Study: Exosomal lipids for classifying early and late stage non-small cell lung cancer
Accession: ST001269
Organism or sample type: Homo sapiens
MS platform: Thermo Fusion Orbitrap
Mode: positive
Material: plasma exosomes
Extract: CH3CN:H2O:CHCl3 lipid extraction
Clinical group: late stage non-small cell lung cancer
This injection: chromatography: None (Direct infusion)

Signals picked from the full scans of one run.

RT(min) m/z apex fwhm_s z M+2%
0.79 444.405 4.8e5 27 1 -
0.79 530.369 2.3e5 27 - -
0.79 635.412 2.1e5 27 - -
0.79 679.438 1.9e5 22 - -
0.79 486.343 1.7e5 27 - -
0.79 592.433 1.6e5 22 - -
0.79 516.390 1.5e5 27 - -
0.79 441.298 1.4e5 27 - -
0.79 682.547 1.3e5 33 - -
0.79 638.520 1.2e5 27 - -
0.79 516.353 1.1e5 33 - -
0.79 442.316 1.0e5 22 - -
0.79 469.329 9.8e4 60 - -
0.79 415.325 9.5e4 22 - -
0.79 512.416 9.4e4 22 - -
0.79 399.251 9.3e4 33 - -
0.79 812.613 9.1e4 27 - -
0.79 472.363 9.1e4 22 - -
0.79 420.319 8.1e4 33 - -
0.79 600.468 7.9e4 22 - -
0.79 590.433 7.8e4 33 - -
0.79 906.842 7.8e4 76 - -
0.79 636.396 7.7e4 27 - -
0.79 580.291 7.2e4 22 - -
0.79 458.384 7.1e4 33 - -
0.79 503.333 7.0e4 22 - -
0.79 619.425 6.8e4 22 - -
0.79 570.421 6.6e4 22 - -
0.79 594.494 6.2e4 22 - -
0.79 433.331 5.9e4 49 - -
0.79 370.295 5.9e4 33 - -
0.79 413.266 5.6e4 49 - -
0.79 688.521 4.6e4 27 - -
0.88 786.601 6.7e5 44 - -
0.88 874.786 5.7e5 27 - -
0.88 648.462 3.5e5 114 1 -
0.88 824.770 1.0e5 38 - -
0.88 524.863 8.0e4 71 - -
0.88 687.443 6.1e4 65 - -
0.88 832.241 4.3e4 54 - -
0.97 671.574 3.2e5 130 1 -
0.97 695.574 1.5e5 108 - -
0.97 880.745 1.2e5 92 - -
0.97 409.312 7.6e4 119 - -
0.97 645.466 6.0e4 188 - -
1.06 680.633 1.5e5 146 - -
1.06 504.858 6.1e4 92 - -
1.06 694.832 6.0e4 118 - -
1.24 673.589 1.1e5 141 - -
1.24 373.098 5.2e4 140 - -
1.24 703.867 3.7e4 70 - -
1.33 901.725 3.7e4 59 - -
1.42 315.253 9.5e5 167 - -
1.42 647.459 8.3e5 108 - -
1.42 786.601 8.0e5 43 - -
1.42 874.786 7.6e5 59 - -
1.42 810.601 5.3e5 237 - -
1.42 900.802 4.8e5 87 - -
1.42 850.786 4.2e5 65 - -
1.42 685.436 4.0e5 146 1 -
1.42 408.308 2.8e5 119 - -
1.42 282.204 2.6e5 119 - -
1.42 808.585 2.3e5 312 - -
1.42 881.757 1.7e5 114 1 -
1.42 505.390 1.7e5 59 - -
1.42 879.741 1.5e5 113 - -
1.42 483.377 1.4e5 108 - -
1.42 907.773 1.2e5 113 1 -
1.42 905.757 1.1e5 113 - -
1.42 590.401 8.9e4 162 - -
1.42 333.283 8.9e4 108 - -
1.42 535.400 8.8e4 226 2 -
1.42 557.915 8.5e4 32 - -
1.42 280.097 8.4e4 129 - -
1.42 772.615 8.4e4 162 - -
1.42 601.440 8.0e4 248 2 -
1.42 638.378 7.9e4 307 - -
1.42 855.741 7.8e4 156 - -
1.42 259.190 7.6e4 102 - -
1.42 853.726 7.5e4 119 1 -
1.42 242.211 7.3e4 156 - -
1.42 762.592 7.2e4 226 - -
1.42 813.620 6.9e4 145 - -
1.42 522.294 6.8e4 140 - -
1.42 468.441 6.5e4 108 - -
1.42 546.876 6.5e4 81 - -
1.42 1001.792 6.5e4 59 - -
1.42 236.113 6.4e4 129 - -
1.42 226.180 6.4e4 118 - -
1.42 469.361 6.1e4 81 - -
1.42 1008.908 6.0e4 75 - -
1.42 384.296 5.9e4 59 - -
1.42 904.693 5.8e4 65 - -
1.42 352.160 5.6e4 113 - -
1.42 437.194 5.6e4 38 - -
1.42 818.723 5.6e4 65 - -
1.42 300.700 5.5e4 75 - -
1.42 1023.774 5.5e4 65 - -
1.42 795.727 5.3e4 92 - -
1.42 207.174 5.3e4 113 - -
1.42 878.729 5.3e4 38 - -
1.42 793.403 5.2e4 118 - -
1.42 667.479 5.1e4 48 - -
1.42 256.263 5.0e4 59 - -
1.42 464.252 5.0e4 43 - -
1.42 186.222 5.0e4 97 - -
1.42 284.331 5.0e4 32 - -
1.42 728.588 5.0e4 157 - -
1.42 229.199 5.0e4 108 - -
1.42 660.905 4.9e4 38 - -
1.42 551.632 4.9e4 38 - -
1.42 794.606 4.8e4 65 - -
1.42 734.569 4.8e4 54 - -
1.42 586.854 4.7e4 27 - -
1.42 797.742 4.7e4 38 - -
1.42 703.508 4.7e4 75 - -
1.42 359.204 4.4e4 86 - -
1.42 338.238 4.3e4 81 - -
1.42 925.805 4.2e4 54 - -
1.51 685.415 2.0e5 118 1 -
1.51 441.788 6.9e4 65 - -
1.51 431.247 6.5e4 108 - -
1.51 252.159 6.4e4 129 - -
1.51 647.574 6.1e4 108 - -
1.51 502.316 4.8e4 32 - -
1.51 868.739 4.6e4 43 - -
1.51 781.556 4.5e4 48 - -
1.51 437.186 4.0e4 43 - -
1.60 634.876 4.7e5 129 - -
1.60 702.864 3.4e5 135 - -
1.60 681.637 8.1e4 151 - -
1.60 560.872 6.2e4 113 - -
1.60 670.641 4.6e4 92 - -
1.69 209.154 5.9e4 129 - -
1.69 278.211 4.5e4 48 - -
1.87 611.184 6.2e4 140 - -
2.05 628.859 5.9e4 102 - -
2.05 572.845 5.1e4 92 - -
2.05 641.149 4.8e4 54 - -
2.14 566.889 6.2e5 135 - -
2.14 850.786 4.1e5 32 - -
2.14 700.484 1.2e5 194 - -
2.14 788.537 9.6e4 102 - -
2.14 656.458 9.2e4 135 - -
2.14 513.387 9.0e4 140 - -
2.14 298.178 7.3e4 86 - -
2.14 418.265 6.8e4 59 - -
2.14 804.551 6.7e4 135 - -
2.14 860.667 5.9e4 118 - -
2.14 652.392 5.8e4 43 - -
2.14 214.180 5.5e4 75 - -
2.14 686.200 5.2e4 27 - -
2.14 1215.747 5.0e4 54 - -
2.14 227.164 4.4e4 32 - -
2.14 690.567 4.4e4 43 - -
2.14 411.223 4.1e4 38 - -
2.23 874.786 6.7e5 22 - -
2.23 770.851 1.8e5 129 - -
2.23 838.838 1.2e5 129 - -
2.23 540.889 8.0e4 108 - -
2.23 712.551 7.2e4 102 - -
2.23 472.902 6.8e4 102 - -
2.23 816.641 6.3e4 145 - -
2.23 828.809 6.2e4 124 - -
2.23 635.880 5.2e4 38 - -
2.23 676.864 4.8e4 92 - -
2.23 696.847 4.1e4 38 - -
2.32 897.731 1.9e5 70 - -
2.32 492.884 6.8e4 102 - -
2.32 925.805 5.8e4 27 - -
2.32 787.669 5.6e4 102 - -
2.32 872.719 5.5e4 81 - -
2.32 792.708 4.9e4 108 - -
2.32 299.162 4.5e4 38 - -
2.32 802.556 4.4e4 38 - -
2.32 832.563 4.4e4 81 - -
2.32 217.084 4.3e4 65 - -
2.32 906.826 4.0e4 43 - -
2.41 173.449 1.6e5 81 - -
2.41 822.482 8.9e4 113 1 -
2.41 744.510 8.4e4 108 - -
2.41 499.905 5.0e4 48 - -
2.41 520.313 4.6e4 75 - -
2.41 491.876 4.2e4 48 - -
2.50 608.877 7.6e4 118 - -
2.59 697.611 6.3e4 97 - -
2.68 368.425 8.1e6 48 - -
2.68 718.837 1.1e5 70 - -
2.68 459.280 7.8e4 86 - -
2.68 786.825 5.2e4 54 - -
2.68 436.859 4.0e4 43 - -
2.77 650.850 1.3e5 70 - -
2.77 332.331 6.8e4 54 - -
2.77 572.834 6.2e4 65 - -
2.77 640.821 6.0e4 81 - -
2.77 867.684 5.0e4 70 - -
2.77 692.625 4.9e4 75 - -
2.77 446.123 4.7e4 129 - -
2.77 698.541 4.6e4 43 - -
2.86 371.228 5.0e5 205 1 -
2.86 193.122 4.7e5 194 - -
2.86 433.284 4.3e5 199 - -
2.86 477.310 3.4e5 205 - -
2.86 430.265 1.2e5 65 - -
2.86 605.357 1.0e5 194 - -
2.86 328.205 9.5e4 135 - -
2.86 255.159 8.7e4 97 - -
2.86 899.746 7.6e4 97 - -
2.86 925.762 7.3e4 86 1 -
2.86 378.296 6.2e4 102 - -
2.86 917.700 5.6e4 92 - -
2.86 850.728 5.0e4 86 - -
2.86 384.296 4.3e4 32 - -
2.95 386.238 1.6e5 140 - -
2.95 398.363 1.4e5 194 - -
2.95 696.526 1.3e5 75 - -
2.95 606.370 7.1e4 27 - -
2.95 609.389 6.7e4 199 - -
2.95 217.107 3.9e4 27 - -
3.04 670.510 5.3e4 32 - -
3.13 573.161 6.5e4 54 - -
3.22 723.486 7.8e4 70 - -
3.22 670.638 6.3e4 48 - -
3.22 797.742 5.6e4 59 - -
3.22 406.952 5.3e4 48 - -
3.31 368.425 1.1e7 70 - -
3.31 388.254 2.7e6 140 1 -
3.31 432.280 2.4e6 199 - -
3.31 195.123 2.2e6 54 1 -
3.31 344.228 2.2e6 118 1 -
3.31 476.307 1.7e6 199 - -
3.31 300.202 1.5e6 118 1 -
3.31 400.379 1.2e6 59 1 -
3.31 520.333 1.1e6 199 1 -
3.31 336.326 9.5e5 81 1 -
3.31 239.149 9.5e5 118 1 -
3.31 874.786 8.9e5 339 - -
3.31 786.601 8.9e5 188 - -
3.31 404.329 8.7e5 75 1 33
3.31 327.201 8.3e5 70 - -
3.31 256.175 6.9e5 65 - -
3.31 666.640 6.7e5 97 1 9
3.31 638.608 6.6e5 108 1 9
3.31 564.359 6.5e5 199 1 -
3.31 900.802 6.1e5 242 - -
3.31 372.347 6.0e5 135 1 -
3.31 560.328 5.4e5 92 1 -
3.31 472.275 5.4e5 118 1 -
3.31 516.302 5.2e5 118 1 -
3.31 850.786 4.5e5 32 - -
3.31 522.597 4.5e5 188 - -
3.31 550.629 4.5e5 188 1 -
3.31 283.175 4.3e5 118 - -
3.31 432.360 4.3e5 75 1 27
3.31 604.354 4.1e5 118 - -
3.31 340.357 4.1e5 135 1 -
3.31 284.295 4.0e5 75 1 -
3.31 398.374 3.7e5 65 1 -
3.31 282.279 3.7e5 86 - -
3.31 428.249 3.5e5 118 - -
3.31 426.311 3.4e5 75 1 31
3.31 343.296 3.3e5 81 - -
3.31 610.577 3.3e5 102 1 -
3.31 310.310 2.8e5 102 - -
3.31 256.263 2.7e5 86 - -
3.31 608.385 2.5e5 205 - -
3.31 724.718 2.4e5 75 1 -
3.31 648.380 2.4e5 183 1 -
3.31 696.687 2.3e5 70 1 -
3.31 454.342 2.3e5 70 - -
3.31 415.254 2.3e5 65 - -
3.31 390.313 2.3e5 70 - -
3.31 664.624 2.2e5 43 1 -
3.31 217.105 2.2e5 38 - -
3.31 371.327 2.1e5 75 - -
3.31 384.223 2.0e5 65 - -
3.31 280.263 1.9e5 81 - -
3.31 212.149 1.8e5 92 - -
3.31 652.500 1.6e5 108 - -
3.31 692.406 1.6e5 65 - -
3.31 650.645 1.5e5 38 - -
3.31 710.702 1.5e5 70 - -
3.31 694.671 1.5e5 75 - -
3.31 824.770 1.5e5 70 - -
3.31 408.279 1.5e5 81 - -
3.31 668.655 1.5e5 75 - -
3.31 554.514 1.5e5 27 - -
3.31 722.702 1.4e5 70 - -
3.31 712.681 1.4e5 70 - -
3.31 608.473 1.4e5 65 - -
3.31 474.291 1.4e5 124 - -
3.31 684.650 1.3e5 75 - -
3.31 414.431 1.3e5 248 - -
3.31 906.846 1.3e5 81 - -
3.31 676.660 1.3e5 65 - -
3.31 564.447 1.3e5 65 - -
3.31 752.749 1.3e5 75 - -
3.31 652.624 1.3e5 43 - -
3.31 692.655 1.3e5 75 1 -
3.31 680.692 1.2e5 75 - -
3.31 682.671 1.2e5 75 - -
3.31 706.707 1.2e5 65 - -
3.31 312.326 1.2e5 102 - -
3.31 240.232 1.2e5 86 - -
3.31 652.412 1.1e5 75 - -
3.31 301.211 1.1e5 269 - -
3.31 678.676 1.1e5 70 - -
3.31 704.692 1.1e5 75 - -
3.31 582.458 1.1e5 59 - -
3.31 740.552 1.1e5 65 - -
3.31 738.734 1.1e5 75 - -
3.31 740.713 1.1e5 92 - -
3.31 594.161 1.1e5 75 - -
3.31 636.593 1.0e5 102 - -
3.31 367.196 1.0e5 140 - -
3.31 399.358 1.0e5 97 - -
3.31 778.765 1.0e5 32 - -
3.31 654.640 1.0e5 92 - -
3.31 386.399 9.7e4 81 - -
3.31 411.222 9.7e4 118 - -
3.31 263.237 9.6e4 86 - -
3.31 392.310 9.4e4 22 - -
3.31 161.096 9.3e4 178 - -
3.31 680.655 9.2e4 59 - -
3.31 698.666 9.1e4 65 - -
3.31 396.384 9.1e4 92 - -
3.31 348.266 9.1e4 86 - -
3.31 648.629 9.0e4 75 - -
3.31 750.734 9.0e4 75 - -
3.31 570.458 8.9e4 27 - -
3.31 536.504 8.8e4 43 - -
3.31 720.687 8.7e4 48 - -
3.31 640.624 8.7e4 86 - -
3.31 304.261 8.7e4 48 - -
3.31 726.697 8.7e4 65 - -
3.31 710.666 8.6e4 75 - -
3.31 358.308 8.3e4 161 - -
3.31 626.484 8.1e4 124 - -
3.31 328.321 8.0e4 27 - -
3.31 624.593 7.9e4 86 - -
3.31 880.829 7.8e4 81 - -
3.31 329.243 7.7e4 108 - -
3.31 678.640 7.5e4 70 - -
3.31 342.212 7.5e4 124 - -
3.31 731.606 7.5e4 92 - -
3.31 308.295 7.3e4 59 - -
3.31 818.723 7.3e4 86 - -
3.31 386.363 7.2e4 86 - -
3.31 582.546 6.9e4 102 - -
3.31 762.770 6.8e4 65 - -
3.31 538.432 6.5e4 86 - -
3.31 795.727 6.5e4 43 - -
3.31 365.277 6.5e4 38 - -
3.31 217.159 6.4e4 253 - -
3.40 734.739 1.0e5 43 - -
3.40 745.468 9.8e4 108 - -
3.40 652.660 9.3e4 75 - -
3.40 497.343 5.4e4 65 - -
3.49 437.186 1.1e5 237 - -
3.49 835.604 6.6e4 178 - -
3.58 505.174 5.8e4 129 - -
3.58 683.674 5.4e4 38 - -
3.67 562.343 8.0e4 188 - -
3.67 681.420 7.8e4 54 - -
3.67 736.754 7.4e4 54 - -
3.67 920.719 6.4e4 43 - -
3.67 444.282 5.9e4 48 - -
3.76 906.848 1.3e5 253 - -
3.76 376.319 8.0e4 129 - -
3.76 564.499 7.7e4 140 - -
3.85 880.745 6.4e4 97 - -
3.94 850.786 4.9e5 54 - -
3.94 518.317 9.2e4 172 - -
3.94 780.554 8.9e4 86 - -
3.94 255.159 8.1e4 59 - -
3.94 723.508 7.7e4 70 - -
3.94 583.470 6.5e4 59 - -
3.94 590.401 6.5e4 54 - -
3.94 711.706 6.4e4 43 - -
3.94 867.684 6.4e4 135 - -
3.94 767.535 6.3e4 32 - -
3.94 579.518 5.7e4 54 - -
3.94 793.403 5.6e4 59 - -
3.94 664.603 5.3e4 65 - -
4.02 430.265 1.2e5 59 - -
4.02 812.616 1.2e5 296 - -
4.02 369.199 7.4e4 248 - -
4.02 549.507 6.2e4 210 - -
4.02 673.590 5.3e4 108 - -
4.11 527.905 9.8e4 312 - -
4.11 872.718 8.5e4 81 - -
4.11 431.247 7.1e4 27 - -
4.11 899.746 6.8e4 59 1 -
4.11 917.700 6.6e4 65 - -
4.11 412.295 5.9e4 59 - -
4.11 804.552 5.0e4 70 - -
4.20 579.928 5.7e4 48 - -
4.20 280.097 5.2e4 151 - -
4.38 368.425 9.6e6 22 - -
4.38 822.482 6.5e4 135 - -
